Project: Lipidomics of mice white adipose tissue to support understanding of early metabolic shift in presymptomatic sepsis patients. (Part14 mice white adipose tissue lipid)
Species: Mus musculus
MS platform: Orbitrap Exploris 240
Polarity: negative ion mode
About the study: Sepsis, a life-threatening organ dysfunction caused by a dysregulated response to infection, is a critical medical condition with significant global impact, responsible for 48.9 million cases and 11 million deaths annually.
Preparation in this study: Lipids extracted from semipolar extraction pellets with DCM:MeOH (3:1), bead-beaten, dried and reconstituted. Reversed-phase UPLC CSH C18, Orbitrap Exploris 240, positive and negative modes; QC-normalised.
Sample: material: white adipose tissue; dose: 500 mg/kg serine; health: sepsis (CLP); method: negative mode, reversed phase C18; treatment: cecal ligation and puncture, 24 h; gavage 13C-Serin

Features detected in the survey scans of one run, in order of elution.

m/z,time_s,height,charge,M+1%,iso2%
725.442,600,3.7e5,-,-,-
769.450,600,1.4e5,1,40,-
653.481,602,7.7e5,1,38,11
728.304,602,7.2e5,1,38,14
778.346,602,1.8e5,1,47,57
770.314,602,1.8e5,-,-,-
747.316,602,1.7e5,1,60,80
652.484,602,1.7e5,-,-,-
722.314,602,1.3e5,1,37,-
721.468,602,5.1e5,1,37,11
670.471,602,1.3e5,1,36,-
720.471,602,1.2e5,-,-,-
738.335,602,1.2e5,1,38,-
726.444,603,1.6e5,-,-,-
736.528,603,1.1e5,1,55,-
768.317,605,1.6e5,-,-,-
748.528,608,2.2e5,1,54,-
1021.182,608,1.4e5,1,73,-
204.974,610,1.4e5,-,-,-
1019.182,610,1.2e5,1,76,-
231.871,610,1.0e5,-,-,-
229.874,612,2.7e5,-,-,-
239.949,612,3.8e5,-,-,-
299.002,612,3.7e5,-,-,-
766.539,612,2.2e5,1,55,16
983.206,612,1.5e5,1,74,-
1100.088,612,1.3e5,1,100,104
608.526,613,1.9e5,-,-,-
1007.166,613,1.8e5,1,68,72
1036.117,613,1.7e5,-,-,-
806.105,613,1.4e5,-,-,-
595.100,613,1.3e5,1,50,50
1072.094,613,1.3e5,1,107,-
1030.190,613,1.2e5,-,-,-
877.144,614,7.2e5,1,49,-
724.528,614,2.5e5,1,55,-
512.166,614,2.3e5,-,-,-
1037.118,614,1.9e5,1,83,54
1079.187,614,1.9e5,1,87,93
1074.093,614,1.6e5,1,71,-
252.997,614,1.5e5,-,-,-
1013.200,614,1.2e5,-,-,-
1018.510,614,1.2e5,-,-,-
1103.087,614,1.2e5,1,72,-
1090.507,614,2.7e5,1,55,-
914.552,614,2.5e5,1,81,-
950.522,614,1.8e5,1,68,-
848.584,614,1.5e5,1,39,-
876.145,615,7.7e5,-,-,-
1028.536,615,5.4e5,-,-,-
944.570,615,2.0e5,-,-,-
889.552,615,1.5e5,1,88,40
1159.498,615,1.2e5,-,-,-
1045.518,615,1.1e5,1,83,-
875.145,616,8.1e5,-,-,-
256.955,616,5.4e5,1,6,-
882.553,616,3.5e5,1,47,19
804.106,616,3.0e5,-,-,-
1021.518,616,2.6e5,1,68,16
207.976,616,2.3e5,-,-,-
1034.554,616,1.4e5,-,-,-
956.536,616,1.1e5,-,-,-
1157.494,616,1.0e5,-,-,-
1072.168,616,9.9e4,-,-,-
820.563,616,7.2e5,1,51,39
493.242,616,4.1e5,-,-,-
847.580,616,3.2e5,-,-,-
805.104,616,2.7e5,-,-,-
1035.566,616,2.3e5,1,65,19
1089.506,616,2.2e5,-,-,-
346.018,616,1.7e5,-,-,-
1012.200,616,1.1e5,-,-,-
1003.170,616,1.1e5,-,-,-
922.150,616,9.9e4,1,70,45
221.025,617,6.6e5,1,8,-
210.950,617,6.6e5,-,-,-
966.565,617,5.1e5,1,52,18
1029.539,617,3.4e5,1,32,-
803.105,617,3.3e5,-,-,-
1044.509,617,1.6e5,-,-,-
1097.528,617,1.5e5,1,40,-
982.539,617,1.5e5,1,58,-
945.573,617,1.3e5,1,63,-
888.550,618,3.0e5,-,-,-
976.522,618,1.7e5,1,82,64
1158.495,618,1.6e5,-,-,-
491.359,618,1.6e5,-,-,-
717.527,619,5.2e5,-,-,-
239.903,619,1.9e5,-,-,-
522.195,619,1.2e5,-,-,-
1011.201,619,1.1e5,-,-,-
801.476,619,9.8e4,-,-,-
225.897,620,3.5e5,-,-,-
1096.524,620,2.2e5,-,-,-
810.369,620,1.1e5,-,-,-
718.530,621,1.7e5,-,-,-
953.122,622,2.3e5,1,90,79
729.512,622,1.3e5,-,-,-
770.383,622,2.8e5,1,39,39
784.511,623,1.2e5,-,-,-
747.484,623,7.7e5,1,46,11
856.606,623,4.8e5,1,59,17
678.499,623,4.7e5,-,-,-
795.465,623,2.2e5,1,41,-
669.467,623,1.7e5,-,-,-
723.463,623,1.4e5,1,46,-
746.486,624,1.9e5,-,-,-
696.486,624,1.8e5,-,-,-
804.364,625,1.3e5,1,60,59
773.331,626,1.8e5,1,39,79
794.332,626,1.4e5,1,58,86
1086.129,627,1.9e5,-,-,-
748.329,627,1.3e5,1,44,-
736.528,627,2.4e5,1,47,-
1087.127,627,2.3e5,-,-,-
257.819,627,1.4e5,-,-,-
352.853,629,3.6e5,-,-,-
936.110,629,3.0e5,1,51,70
932.107,629,2.5e5,1,81,79
1006.123,629,2.4e5,1,84,91
922.077,629,2.3e5,1,66,88
996.080,629,1.9e5,1,79,-
205.988,629,1.2e5,-,-,-
241.946,629,1.2e5,-,-,-
946.136,629,1.1e5,-,-,-
231.931,629,2.1e5,-,-,-
926.079,629,2.0e5,1,75,82
917.186,629,1.8e5,1,68,56
420.841,629,1.1e5,-,-,-
988.046,630,1.6e5,1,53,59
1085.128,631,2.3e5,-,-,-
1129.110,631,1.5e5,-,-,-
986.047,631,1.2e5,1,77,-
904.153,631,1.1e5,1,81,-
1208.167,631,1.7e5,-,-,-
998.079,631,1.5e5,1,72,-
820.156,631,1.5e5,-,-,-
903.153,631,1.1e5,-,-,-
294.885,631,1.0e5,-,-,-
461.116,632,1.6e5,-,-,-
1102.210,632,1.2e5,-,-,-
907.207,633,3.1e5,1,69,74
727.108,633,1.3e5,-,-,-
576.862,633,1.1e5,-,-,-
746.137,633,5.1e5,-,-,-
1121.135,633,4.1e5,-,-,-
817.157,633,3.5e5,1,78,84
1140.085,633,2.7e5,1,94,-
1123.177,633,2.0e5,-,-,-
1139.145,633,1.9e5,-,-,-
1112.100,633,1.5e5,-,-,-
1160.150,633,1.2e5,1,64,-
1151.127,633,9.8e4,-,-,-
203.087,634,5.5e5,-,-,-
1177.151,634,2.1e5,-,-,-
1071.143,634,1.8e5,1,68,-
1153.132,634,1.5e5,1,81,61
1146.200,634,1.5e5,-,-,-
1193.157,634,1.4e5,1,84,-
1133.125,634,1.4e5,-,-,-
886.481,634,1.3e5,-,-,-
970.500,634,1.1e5,1,67,-
1174.151,635,3.3e5,1,97,-
1139.234,635,2.2e5,1,69,-
203.074,635,2.0e5,-,-,-
1137.145,635,1.8e5,-,-,-
1182.128,635,1.7e5,1,86,-
1130.112,635,1.7e5,-,-,-
1137.247,635,1.7e5,-,-,-
1158.150,635,1.2e5,-,-,-
1166.121,635,6.1e5,1,74,51
835.530,635,5.4e5,1,37,-
224.027,635,4.9e5,-,-,-
1142.085,635,4.5e5,1,98,90
1129.178,635,4.4e5,1,51,-
225.025,635,3.3e5,-,-,-
747.136,635,2.6e5,-,-,-
1102.117,635,2.6e5,1,82,-
1146.083,635,2.1e5,1,56,-
789.612,635,2.0e5,1,43,-
1184.126,635,2.0e5,1,58,-
1206.170,635,1.8e5,-,-,-
1094.443,635,1.8e5,-,-,-
1070.144,635,1.6e5,-,-,-
911.462,635,1.6e5,-,-,-
1050.251,635,1.4e5,-,-,-
850.500,635,1.2e5,-,-,-
865.509,635,1.2e5,-,-,-
948.508,635,1.2e5,-,-,-
1080.174,635,1.1e5,-,-,-
240.059,636,6.3e5,1,12,-
1051.249,636,6.1e5,1,93,84
1113.152,636,4.1e5,-,-,-
964.483,636,4.0e5,1,59,35
902.514,636,3.5e5,-,-,-
1112.147,636,3.2e5,-,-,-
1069.219,636,1.8e5,1,65,-
1178.150,636,1.8e5,-,-,-
1169.118,636,1.7e5,-,-,-
928.513,636,1.2e5,-,-,-
1192.156,636,1.2e5,-,-,-
762.565,636,1.1e5,-,-,-
1134.127,636,1.0e5,-,-,-
1148.198,636,1.0e5,-,-,-
241.056,637,4.7e5,-,-,-
1138.241,637,1.9e5,-,-,-
1131.117,637,1.7e5,-,-,-
912.467,637,1.6e5,1,62,-
298.047,637,1.6e5,-,-,-
1068.222,637,1.3e5,-,-,-
1145.199,637,1.2e5,-,-,-
1152.128,637,1.1e5,-,-,-
1100.213,637,6.7e5,1,46,-
297.047,637,6.3e5,-,-,-
1164.123,637,4.9e5,1,88,-
1145.084,637,2.7e5,-,-,-
864.506,637,1.9e5,-,-,-
1122.177,637,1.7e5,-,-,-
1138.146,637,1.4e5,-,-,-
880.520,637,1.2e5,1,68,-
201.071,637,1.2e5,-,-,-
343.995,637,1.2e5,-,-,-
1141.227,637,1.1e5,-,-,-
896.496,638,7.2e5,1,55,-
1026.450,638,2.4e5,1,50,-
903.517,638,1.9e5,1,34,-
1147.199,638,1.9e5,-,-,-
1162.429,638,1.4e5,-,-,-
1122.131,638,1.3e5,-,-,-
980.457,638,1.3e5,-,-,-
1025.143,638,1.2e5,-,-,-
1209.167,638,1.2e5,1,72,-
1111.106,639,5.6e5,1,26,-
1032.471,639,2.1e5,1,50,-
1069.144,639,1.6e5,-,-,-
1025.445,639,1.5e5,-,-,-
1116.057,639,1.1e5,-,-,-
824.497,639,2.7e5,1,33,49
810.526,639,1.7e5,-,-,-
851.512,639,1.5e5,-,-,-
1079.173,639,1.3e5,-,-,-
954.457,639,1.0e5,-,-,-
1025.171,640,1.4e5,-,-,-
596.102,640,1.1e5,-,-,-
1067.220,640,1.0e5,-,-,-
1132.125,640,9.8e4,-,-,-
595.101,641,1.6e5,-,-,-
872.496,641,1.4e5,-,-,-
1159.149,641,1.3e5,-,-,-
1207.171,641,1.2e5,-,-,-
792.553,643,5.1e5,-,-,-
313.968,644,1.2e5,-,-,-
793.557,645,2.8e5,1,40,-
209.834,646,1.8e5,-,-,-
204.974,646,1.0e5,-,-,-
1138.064,648,1.1e5,1,69,-
303.939,649,1.5e5,-,-,-
221.889,649,1.3e5,-,-,-
219.892,650,1.3e5,-,-,-
263.889,652,1.7e5,-,-,-
584.526,654,3.0e5,1,49,22
893.157,654,1.7e5,1,88,85
695.483,654,2.0e5,-,-,-
965.195,655,2.2e5,1,98,95
489.829,655,1.1e5,-,-,-
502.859,656,1.6e5,-,-,-
820.348,656,1.6e5,1,80,-
387.097,657,1.2e5,1,30,-
774.502,658,4.8e5,1,31,-
570.846,658,1.6e5,-,-,-
248.849,658,1.1e5,-,-,-
801.126,658,1.1e5,1,68,55
313.078,658,3.9e5,-,-,-
491.359,658,2.8e5,-,-,-
248.900,658,1.5e5,-,-,-
800.350,658,1.1e5,-,-,-
678.496,659,2.4e5,-,-,-
456.862,659,1.1e5,-,-,-
320.886,660,1.8e5,-,-,-
891.176,660,1.4e5,1,81,-
1366.898,660,2.5e5,1,82,63
651.476,661,8.1e5,1,43,41
806.427,661,6.0e5,1,50,13
661.505,661,5.1e5,1,52,-
239.949,661,4.6e5,-,-,-
715.424,661,4.0e5,1,63,20
225.897,661,3.7e5,-,-,-
743.139,661,3.4e5,1,73,58
352.853,661,3.1e5,-,-,-
679.497,661,2.6e5,1,36,-
231.932,661,2.5e5,-,-,-
1131.133,661,2.3e5,1,108,94
1358.871,661,2.0e5,1,66,39
205.988,661,1.8e5,-,-,-
420.841,661,1.5e5,1,42,-
265.148,661,1.4e5,-,-,-
1332.004,661,1.3e5,1,81,33
1376.927,661,1.2e5,1,95,43
760.424,661,1.1e5,1,65,-
482.811,661,1.1e5,-,-,-
832.564,661,1.1e5,1,56,-
492.362,661,1.0e5,-,-,-
421.226,662,3.6e5,1,22,-
1347.974,662,2.2e5,1,63,35
1356.870,662,2.0e5,-,-,-
434.872,662,1.7e5,-,-,-
812.532,662,1.4e5,-,-,-
1135.131,662,1.2e5,1,50,-
784.374,662,1.1e5,1,54,-
940.483,662,3.6e5,1,48,-
248.960,662,2.2e5,-,-,-
297.153,662,2.1e5,1,19,-
888.468,662,1.2e5,1,54,-
872.497,663,5.7e5,1,45,17
953.122,663,2.6e5,-,-,-
203.087,663,1.9e5,-,-,-
1008.469,663,1.7e5,1,51,-
800.496,663,1.6e5,1,47,38
1002.454,663,1.6e5,1,56,-
1026.163,663,4.8e5,1,98,-
954.122,663,2.5e5,-,-,-
955.121,663,2.5e5,1,61,34
1357.873,663,2.0e5,-,-,-
1070.442,663,1.7e5,-,-,-
1134.133,663,1.6e5,-,-,-
779.479,663,1.5e5,-,-,-
1001.453,663,1.3e5,-,-,-
856.606,664,4.7e5,-,-,-
1029.160,664,1.7e5,1,48,28
818.591,664,1.6e5,1,43,-
749.479,664,1.5e5,-,-,-
878.513,665,2.6e5,1,49,-
887.462,665,1.1e5,-,-,-
840.506,665,1.0e5,1,56,-
1025.162,665,4.9e5,-,-,-
826.501,665,1.0e5,-,-,-
1071.167,666,3.7e5,1,107,109
207.976,666,1.3e5,-,-,-
774.345,667,1.9e5,1,44,-
801.345,667,1.6e5,1,45,27
231.871,667,1.0e5,-,-,-
722.502,667,3.0e5,1,36,-
857.610,667,2.7e5,1,28,-
772.503,667,2.5e5,-,-,-
799.347,667,2.3e5,-,-,-
822.346,668,1.6e5,-,-,-
227.894,668,1.0e5,-,-,-
821.481,669,1.9e5,-,-,-
271.921,669,1.6e5,-,-,-
830.376,669,1.5e5,1,59,76
842.530,670,1.1e5,1,59,-
221.842,671,5.5e5,-,-,-
768.554,671,2.5e5,1,41,14
261.892,673,3.2e5,-,-,-
255.822,673,1.9e5,-,-,-
1106.110,673,1.4e5,1,71,64
1115.140,673,1.2e5,-,-,-
1104.111,675,1.0e5,-,-,-
1139.154,677,9.8e4,1,82,94
664.308,677,1.2e5,1,38,-
790.596,678,6.2e5,1,47,15
217.866,679,3.4e5,-,-,-
844.606,682,1.8e5,1,66,-
988.046,691,4.7e5,1,65,56
986.048,691,3.7e5,1,84,-
743.139,691,2.2e5,1,70,57
977.152,691,2.1e5,1,91,66
996.077,691,3.0e5,1,85,101
740.322,695,3.7e5,1,43,37
738.325,695,3.7e5,-,-,-
739.328,697,1.5e5,-,-,-
748.354,697,1.2e5,-,-,-
816.612,699,9.8e4,1,50,-
800.340,702,2.6e5,1,52,-
840.612,704,9.9e4,-,-,-
810.369,705,1.0e5,-,-,-
802.356,709,5.4e5,1,51,105
812.385,709,2.1e5,1,51,83
731.527,709,1.2e5,1,48,-
799.515,709,1.1e5,1,48,-
701.531,710,6.1e5,-,-,-
844.607,711,5.1e5,1,47,-
768.515,711,1.3e5,1,39,-
702.535,713,1.5e5,1,19,-
1026.162,713,1.8e5,1,94,59
792.555,715,2.3e5,1,54,-
768.554,717,4.6e5,1,49,17
774.370,719,1.6e5,1,53,63
768.336,719,1.5e5,1,40,18
764.340,719,4.4e5,1,43,96
209.834,720,2.1e5,-,-,-
219.892,720,1.6e5,-,-,-
826.356,721,2.9e5,1,54,100
836.385,721,1.4e5,-,-,-
838.383,722,1.0e5,-,-,-
299.866,723,1.2e5,-,-,-
818.531,723,3.3e5,1,53,20
257.819,723,2.0e5,-,-,-
880.501,725,2.1e5,1,55,16
948.489,726,1.4e5,1,58,20
